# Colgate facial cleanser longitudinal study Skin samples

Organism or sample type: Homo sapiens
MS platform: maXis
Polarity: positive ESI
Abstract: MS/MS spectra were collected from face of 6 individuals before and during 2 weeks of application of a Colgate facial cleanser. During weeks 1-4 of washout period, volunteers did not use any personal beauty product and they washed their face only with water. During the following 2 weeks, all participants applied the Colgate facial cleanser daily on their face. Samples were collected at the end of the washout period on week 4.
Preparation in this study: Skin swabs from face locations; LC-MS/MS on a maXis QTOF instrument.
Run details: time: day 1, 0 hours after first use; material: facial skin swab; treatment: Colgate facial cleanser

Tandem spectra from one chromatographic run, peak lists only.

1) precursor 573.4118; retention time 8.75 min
strong (>30%): 317.1703 573.4059
medium (5-30%): 90.0965 124.0883 279.1965 291.1531 313.1728 318.1749 319.1808 320.1976 571.4485
weak (<5%): 136.0802 169.1206 451.3228

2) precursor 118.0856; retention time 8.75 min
strong (>30%): 118.0863
medium (5-30%): 80.3197

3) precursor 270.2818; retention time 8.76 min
strong (>30%): 270.2791
medium (5-30%): 111.0768 133.0982 160.0847 225.0891 233.1249 251.1627 253.2155
weak (<5%): 219.2077

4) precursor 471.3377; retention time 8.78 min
strong (>30%): 471.3385
medium (5-30%): 109.0998 143.1136 173.0844 175.1325 194.1215 196.1458 209.1902 215.1048 297.1697 324.2836 425.3667 468.4258 469.3630

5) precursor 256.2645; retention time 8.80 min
strong (>30%): 109.0639 129.0667 229.1445 237.1123 237.2299 240.2365 241.1417 254.2416

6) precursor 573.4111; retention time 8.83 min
strong (>30%): 317.1708 573.4170
medium (5-30%): 93.0722 173.0935 318.1736 319.1877 320.1915 571.4103
weak (<5%): 194.1542 280.2336

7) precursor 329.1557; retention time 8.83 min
strong (>30%): 329.1600
medium (5-30%): 111.0763 145.0507 183.0640 201.1311 244.1189 249.1583 269.2519 307.2126 311.1909 312.2892 327.1514 327.1725 327.2509

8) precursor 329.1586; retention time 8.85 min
strong (>30%): 127.1068 183.0631 183.1394 192.1895 195.1373 198.0490 211.1659 235.1355 250.9956 283.1538 295.1886 309.2578 310.2485 327.1787

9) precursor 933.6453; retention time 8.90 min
strong (>30%): 933.6478
weak (<5%): 192.0767 227.2003 231.2058 237.1504 289.1520 335.2652 418.2575 536.3151 733.4637 745.5894 929.6874 930.6989 931.6730

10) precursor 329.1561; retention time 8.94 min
strong (>30%): 107.0848 109.0670 113.0553 125.0202 174.1324 239.2003 262.8975 269.1681 282.2816 283.1645 291.1938 306.9736 327.1358 327.2678

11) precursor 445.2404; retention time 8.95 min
strong (>30%): 445.2377
medium (5-30%): 113.1459 157.0851 235.2000 307.2094 330.0219 330.1475 360.0285 373.1749 377.4578 429.0777 443.2280 443.2755 443.3524

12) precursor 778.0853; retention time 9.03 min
strong (>30%): 203.1243 227.2027 693.9888
medium (5-30%): 87.0412 127.0789 200.1246 255.2326 261.1654 283.2722 337.9600 694.9919 736.0441 774.5434 778.0817

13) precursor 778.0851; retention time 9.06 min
strong (>30%): 693.9890 778.0852
medium (5-30%): 175.1346 197.1113 203.1278 275.9983 420.0085 429.9513 447.9604 449.9603 469.9660 561.9733 695.0011 736.0328

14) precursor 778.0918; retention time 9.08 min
strong (>30%): 355.0659 693.9891 736.0312
medium (5-30%): 111.0641 175.1331 203.1266 255.2285 283.2630 299.0506 371.0931 445.1201 449.9563 694.9996 778.0999

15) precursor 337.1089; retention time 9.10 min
strong (>30%): 337.1108
medium (5-30%): 119.0842 153.1313 163.1521 197.1272 240.1827 247.2386 249.1458 253.1808 285.1175 303.1980 321.3155 335.1635 335.2711

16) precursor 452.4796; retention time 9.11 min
strong (>30%): 254.2446 452.4793
medium (5-30%): 99.1150 110.1040 157.1217 173.1038 200.2030 226.2117 244.2292 255.1123 371.1003 437.3823 450.3114 450.3622

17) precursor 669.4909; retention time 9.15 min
strong (>30%): 669.4897
medium (5-30%): 127.1480 142.0978 175.1318 185.1326 219.1362 268.1629 291.2155 667.5071 667.5646
weak (<5%): 241.1012 428.3152 429.3954 667.3723

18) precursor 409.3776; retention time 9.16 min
strong (>30%): 113.0587 141.0545 371.2124 407.3541 409.3804
medium (5-30%): 105.0704 123.1120 137.1295 173.1358 177.1608 189.1681 201.1613 206.1086 327.3029

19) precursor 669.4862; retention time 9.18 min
strong (>30%): 174.1633 291.2215 384.1355 667.5479 669.4954
medium (5-30%): 217.1356 231.1907 238.1475 259.1670 359.0312 379.0350 385.2224 484.1372 592.3496

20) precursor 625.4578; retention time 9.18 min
strong (>30%): 622.0322 623.0350 625.4589
medium (5-30%): 99.0449 193.1646 195.1622 201.1250 228.9184 233.1839 244.1785 290.9240 319.2071 409.3823 623.5292

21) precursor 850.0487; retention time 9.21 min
strong (>30%): 807.9985 850.0470
medium (5-30%): 563.9680 675.9857 808.9991
weak (<5%): 117.0891

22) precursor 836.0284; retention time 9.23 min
strong (>30%): 807.9997 836.0363
medium (5-30%): 127.1083 159.1407 177.1648 227.2003 231.1758 255.2322 297.1815 309.2289 317.9419 359.9527 675.9697 808.9993

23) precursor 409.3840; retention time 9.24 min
strong (>30%): 409.3878
medium (5-30%): 83.0875 95.0856 135.1174 140.1167 163.1444 191.1764 204.0040 271.2510 272.2402 285.2586 327.3105 392.2311 393.2522

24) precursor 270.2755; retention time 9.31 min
strong (>30%): 253.1494 270.2785
medium (5-30%): 153.1269 158.1522 193.0923 197.0344 215.1561 228.2320 229.1034 229.2256 251.1654
weak (<5%): 251.1997

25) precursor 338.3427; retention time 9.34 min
strong (>30%): 338.3460
medium (5-30%): 95.0850 123.0389 135.1090 181.1645 216.0728 221.2181 227.1367 247.1790 263.2269 303.3137 319.2726 322.3168 324.0942

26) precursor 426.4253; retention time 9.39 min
strong (>30%): 426.4237
medium (5-30%): 139.0712 195.0650 204.1506 245.2279 258.2317 287.1547 295.1476 297.2304 325.2805 367.2101 409.3405 410.4081 424.1947

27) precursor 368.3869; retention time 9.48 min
strong (>30%): 368.3866
medium (5-30%): 95.0828 147.1177 172.1393 211.1337 243.2500 265.0158 285.1780 285.2559 291.1555 307.1930 313.1785 325.3079 352.3282

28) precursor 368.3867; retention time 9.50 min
strong (>30%): 368.3868
medium (5-30%): 102.0885 109.1012 179.1071 205.2123 217.1974 229.1968 256.1306 265.2531 313.2189
weak (<5%): 176.1383 195.1078 351.3743 352.2013

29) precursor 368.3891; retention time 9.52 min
strong (>30%): 368.3835
medium (5-30%): 107.0381 121.1021 139.1055 163.1460 175.0687 195.1317 223.0334 241.1433 270.2799 274.2655 297.1831 309.1690 351.2133

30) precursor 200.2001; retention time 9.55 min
strong (>30%): 200.1995
medium (5-30%): 199.0951

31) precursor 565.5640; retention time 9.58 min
strong (>30%): 282.2758 309.3253 310.3125 565.5716
medium (5-30%): 97.0632 165.0885 195.1672 251.1612 277.2013 283.2744 311.3073 327.3367 328.3301 563.3654

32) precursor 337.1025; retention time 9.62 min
strong (>30%): 337.1001
medium (5-30%): 177.1642 198.1499 321.3189 335.1845 335.2961
weak (<5%): 301.8271

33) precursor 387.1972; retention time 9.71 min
strong (>30%): 387.1968
medium (5-30%): 167.0367 197.0686 199.0934 224.1744 266.9987 339.3380 341.1902 385.2593
weak (<5%): 284.1982 322.3015

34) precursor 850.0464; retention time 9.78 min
strong (>30%): 807.9982 850.0444
medium (5-30%): 543.9520 675.9719 809.0118 810.0021
weak (<5%): 283.2602 471.9565 655.9669 676.9726

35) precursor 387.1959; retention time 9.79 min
strong (>30%): 387.2001
medium (5-30%): 101.0559 223.0669 228.1926 251.0570 258.0938 297.3384 303.9471 326.2757 338.3561 342.1935 370.0509 385.1995 385.2536

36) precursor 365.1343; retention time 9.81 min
strong (>30%): 124.0865 145.0883 150.0720 181.1020 267.1588 307.2536 348.0325 363.2519 363.2955
medium (5-30%): 149.1349

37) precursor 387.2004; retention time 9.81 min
strong (>30%): 387.2054
medium (5-30%): 123.0736 124.0841 176.1063 235.2040 247.1658 249.1403 283.1450 299.0636 325.1542 371.2272 385.2178 385.2433 385.2862

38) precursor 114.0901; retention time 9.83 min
strong (>30%): 114.0897
medium (5-30%): 96.0795

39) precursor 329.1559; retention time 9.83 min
strong (>30%): 183.0962 252.1243 329.1523
medium (5-30%): 101.0569 177.1591 185.0444 271.2321 281.8813

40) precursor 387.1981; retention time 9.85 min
strong (>30%): 387.1943
medium (5-30%): 111.1146 124.0871 163.0771 181.0869 251.0012 283.1682 297.0812 303.2387 315.1945 339.3423 341.1835 371.2595 385.3147

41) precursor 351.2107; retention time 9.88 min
strong (>30%): 105.0418 111.0450 193.0791 195.1050 305.1376 349.1696 349.2067

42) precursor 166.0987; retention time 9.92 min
strong (>30%): 166.0992
medium (5-30%): 84.0576 124.0857 125.0811 148.0694

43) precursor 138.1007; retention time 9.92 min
strong (>30%): 138.0999
medium (5-30%): 121.0762

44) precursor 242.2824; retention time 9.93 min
strong (>30%): 242.2837
medium (5-30%): 240.8779 241.1230 241.1653 242.1341 242.1606
weak (<5%): 241.9586

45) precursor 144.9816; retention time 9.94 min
strong (>30%): 121.9658 144.9811
medium (5-30%): 103.9579 117.9790 131.9600
weak (<5%): 85.0482 122.9659 126.9669

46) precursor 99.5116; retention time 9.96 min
strong (>30%): 88.0054 90.9460 97.0072

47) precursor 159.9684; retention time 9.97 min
strong (>30%): 97.9663 131.9742 159.9677
medium (5-30%): 97.9443 114.9690 115.9745 117.9592 130.9442 135.9748 141.9630 149.9880

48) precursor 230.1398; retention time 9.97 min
strong (>30%): 84.9566 121.9697 146.9573 159.9674 171.0672 213.1189
medium (5-30%): 189.1091 205.9609

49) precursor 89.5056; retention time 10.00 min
strong (>30%): 87.0028
medium (5-30%): 77.9982
weak (<5%): 82.9957

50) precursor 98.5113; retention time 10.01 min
strong (>30%): 87.0040
medium (5-30%): 78.0007 81.9366 88.0079 89.0033 90.0059 90.9458 92.9503 96.0079 97.0074

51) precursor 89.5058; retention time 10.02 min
strong (>30%): 87.0025
medium (5-30%): 77.9961 82.9918 88.0008
